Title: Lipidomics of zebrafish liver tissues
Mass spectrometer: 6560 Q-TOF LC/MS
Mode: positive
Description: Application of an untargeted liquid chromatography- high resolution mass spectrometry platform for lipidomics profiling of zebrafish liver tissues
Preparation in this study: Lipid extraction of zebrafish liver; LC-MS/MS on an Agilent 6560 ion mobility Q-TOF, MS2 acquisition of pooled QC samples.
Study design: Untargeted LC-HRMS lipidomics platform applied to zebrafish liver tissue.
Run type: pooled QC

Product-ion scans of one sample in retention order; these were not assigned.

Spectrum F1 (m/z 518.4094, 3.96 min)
81.0689, 26
121.0505, 21
133.1001, 12
221.0857, 9
281.0524, 50
307.2635, 100
308.2583, 9
314.2773, 8
326.9628, 11
335.2489, 17
381.2972, 22
382.2986, 10
415.0387, 8
459.2444, 40

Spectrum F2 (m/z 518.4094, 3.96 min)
104.1074, 20
105.1111, 6
136.9374, 16
159.0649, 51
233.2284, 6
281.0540, 37
289.2471, 7
307.2631, 100
308.2632, 10
341.0199, 17
381.3005, 10
403.2969, 11
415.0359, 8
436.9422, 6

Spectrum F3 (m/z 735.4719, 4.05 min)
298.3428, 17
387.1292, 15
402.8640, 5
469.1239, 15
485.1469, 6
735.4689, 100

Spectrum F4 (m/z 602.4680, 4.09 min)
85.1001, 92
89.0583, 100
135.0800, 30
139.0741, 29
253.0150, 69
258.2467, 48
390.1805, 21

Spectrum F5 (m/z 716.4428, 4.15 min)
85.0974, 16
199.1318, 11
225.1504, 12
388.2335, 7
389.1848, 100
503.3104, 10
544.2809, 5
657.3704, 15
658.8444, 10
699.4593, 17
716.4417, 94

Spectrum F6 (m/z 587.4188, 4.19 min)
104.1059, 100
408.3379, 10
527.3337, 5
529.2684, 27
548.2733, 13
587.4121, 19

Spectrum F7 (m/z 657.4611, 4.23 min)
104.1078, 16
194.1351, 28
390.7720, 4
560.2418, 9
657.4537, 100

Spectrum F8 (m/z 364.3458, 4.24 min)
89.0596, 100
151.0935, 18
200.9974, 5
347.3067, 12

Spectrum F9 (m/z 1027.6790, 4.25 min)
338.3171, 18
487.2755, 11
507.2111, 13
520.2855, 8
526.2834, 14
546.3531, 100
547.3541, 8
588.3453, 10
958.2336, 8
966.5217, 7

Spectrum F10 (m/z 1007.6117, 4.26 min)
247.1499, 6
465.2341, 19
487.2815, 6
504.3085, 20
524.3633, 5
526.2856, 100
526.3732, 12
527.2879, 5
864.4650, 6
1007.6101, 16

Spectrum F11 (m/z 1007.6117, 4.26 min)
526.2820, 66
526.3686, 4
1007.6043, 100

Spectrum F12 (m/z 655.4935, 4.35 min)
325.2106, 100
326.2137, 3
328.0117, 2
352.2907, 9
353.2653, 7
375.2234, 9
527.2959, 3
535.3107, 5
637.5533, 12

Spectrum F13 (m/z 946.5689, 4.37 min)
645.4053, 11
912.5656, 14
913.5729, 17
929.5609, 19
946.5688, 100

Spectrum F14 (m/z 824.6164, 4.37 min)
199.1326, 100
224.8394, 46
283.2632, 58
309.1943, 15
358.1625, 5
765.4739, 11
824.6099, 81

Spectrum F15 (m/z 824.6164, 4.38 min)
117.0919, 24
337.3250, 6
509.0315, 6
639.2616, 3
691.4400, 6
708.3256, 11
807.4553, 8
824.6082, 100

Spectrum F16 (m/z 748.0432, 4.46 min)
69.0710, 7
73.0631, 12
89.0593, 16
115.0766, 13
421.2694, 5
576.9220, 10
728.5767, 7
739.0251, 9
739.4915, 7
740.0469, 5
748.0426, 100

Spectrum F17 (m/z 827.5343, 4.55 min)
827.5269, 100

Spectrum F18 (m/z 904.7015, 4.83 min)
117.0937, 26
341.3072, 11
600.4028, 12
601.2559, 11
644.4792, 14
722.4907, 53
822.5192, 18
886.5814, 11
887.6502, 9
904.6896, 100

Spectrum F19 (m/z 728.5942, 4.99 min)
90.0641, 11
133.0876, 7
152.0763, 17
211.2397, 9
236.1631, 7
353.2061, 4
371.1623, 6
710.7195, 4
711.5610, 38
728.5847, 100

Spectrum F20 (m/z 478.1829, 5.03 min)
73.0482, 85
149.0464, 7
153.1273, 23
221.0861, 93
221.1192, 4
223.0646, 36
266.9940, 17
267.1822, 15
281.0512, 100
282.0521, 28
355.0709, 49
356.0716, 13
372.0935, 14

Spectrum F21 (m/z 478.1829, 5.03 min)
73.0472, 15
207.0335, 14
221.0859, 28
223.0638, 22
239.0912, 12
251.1565, 7
267.0027, 15
281.0522, 59
297.0858, 24
355.0701, 100
355.1519, 9
356.0712, 15
371.1004, 86
372.1038, 7

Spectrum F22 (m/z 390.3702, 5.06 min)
72.0891, 53
89.0573, 20
91.0529, 29
92.0573, 85
95.0846, 100
111.0430, 28
121.0291, 26
126.1346, 44
297.3384, 81
298.3410, 38
299.0012, 22

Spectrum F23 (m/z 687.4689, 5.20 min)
115.0752, 14
307.2668, 17
489.0559, 33
523.1705, 51
687.4690, 100

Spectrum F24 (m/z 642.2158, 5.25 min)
73.0464, 9
223.0683, 8
237.0790, 16
281.0478, 11
313.2721, 25
336.3240, 12
355.0688, 62
356.0736, 9
371.1008, 100
446.1199, 4
589.4793, 15
593.1524, 7
607.4958, 13

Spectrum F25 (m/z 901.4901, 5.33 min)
89.0592, 13
121.0499, 11
173.1293, 8
203.1810, 8
286.9881, 12
339.2880, 10
340.2936, 10
623.5087, 32
624.5062, 100
901.4836, 50

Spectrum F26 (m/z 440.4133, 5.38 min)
89.0607, 95
133.0879, 18
167.0709, 25
180.9794, 33
283.1711, 23
315.1556, 9
340.3154, 25
422.3689, 18
423.3318, 34
423.3909, 8
424.3372, 31
440.4085, 100

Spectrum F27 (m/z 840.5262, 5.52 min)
157.1249, 93
184.0723, 73
185.0769, 85
309.2817, 78
357.0646, 26
657.4277, 100
781.4283, 59
781.4863, 42
782.4221, 70
782.4839, 51

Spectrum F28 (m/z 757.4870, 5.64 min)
314.3286, 9
315.3133, 18
572.4533, 2
579.2979, 10
645.4769, 16
757.4791, 100

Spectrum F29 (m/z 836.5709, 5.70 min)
86.0947, 47
159.1159, 39
184.0705, 70
223.1441, 30
341.0182, 10
385.2664, 18
489.0498, 43
576.5193, 13
624.4981, 9
651.5333, 51
652.5348, 19
778.5386, 100
818.5734, 16
836.5645, 23

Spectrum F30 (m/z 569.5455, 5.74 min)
73.0946, 97
86.0994, 65
96.0553, 36
201.1087, 26
227.1601, 42
371.2246, 52
533.2732, 30
553.4362, 100
569.5404, 44
